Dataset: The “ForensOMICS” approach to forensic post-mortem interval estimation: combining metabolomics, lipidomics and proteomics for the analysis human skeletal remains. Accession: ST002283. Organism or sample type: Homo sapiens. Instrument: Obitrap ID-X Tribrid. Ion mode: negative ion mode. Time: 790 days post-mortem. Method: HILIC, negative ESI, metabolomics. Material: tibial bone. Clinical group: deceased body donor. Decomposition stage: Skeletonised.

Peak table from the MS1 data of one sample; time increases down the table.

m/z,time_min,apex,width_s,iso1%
461.326,2.59,2.4e4,8,-
639.517,2.59,2.3e4,12,-
521.080,2.60,8.5e4,8,52
627.143,2.60,4.9e4,7,-
414.357,2.60,4.8e4,4,-
515.335,2.60,2.6e4,6,-
362.290,2.60,2.6e4,6,-
401.923,2.61,3.3e4,15,-
508.874,2.61,3.1e4,36,-
355.284,2.61,2.9e4,6,-
368.888,2.61,2.9e4,22,-
598.128,2.62,5.5e4,5,54
795.614,2.62,5.3e4,6,-
362.245,2.62,5.1e4,6,38
389.264,2.62,4.8e4,5,34
351.185,2.62,3.3e4,5,-
436.875,2.62,2.8e4,15,-
353.181,2.63,1.1e5,6,20
531.328,2.63,7.9e4,5,32
526.349,2.63,5.3e4,5,-
648.392,2.63,5.0e4,6,-
379.320,2.63,3.1e4,5,-
352.188,2.63,2.7e4,8,-
359.082,2.63,2.4e4,3,-
708.469,2.64,4.5e4,5,-
436.281,2.64,4.2e4,5,39
419.351,2.65,7.5e4,6,42
433.330,2.65,5.6e4,10,-
663.518,2.65,5.3e4,10,-
491.339,2.65,5.2e4,6,-
485.067,2.65,3.0e4,5,-
479.336,2.65,2.8e4,6,-
796.617,2.65,2.7e4,5,-
416.299,2.65,2.7e4,7,-
721.126,2.66,5.7e4,8,63
386.289,2.66,5.4e4,6,-
560.346,2.66,2.9e4,14,-
485.289,2.67,9.1e4,5,30
609.470,2.67,8.2e4,7,-
730.327,2.67,5.5e4,23,-
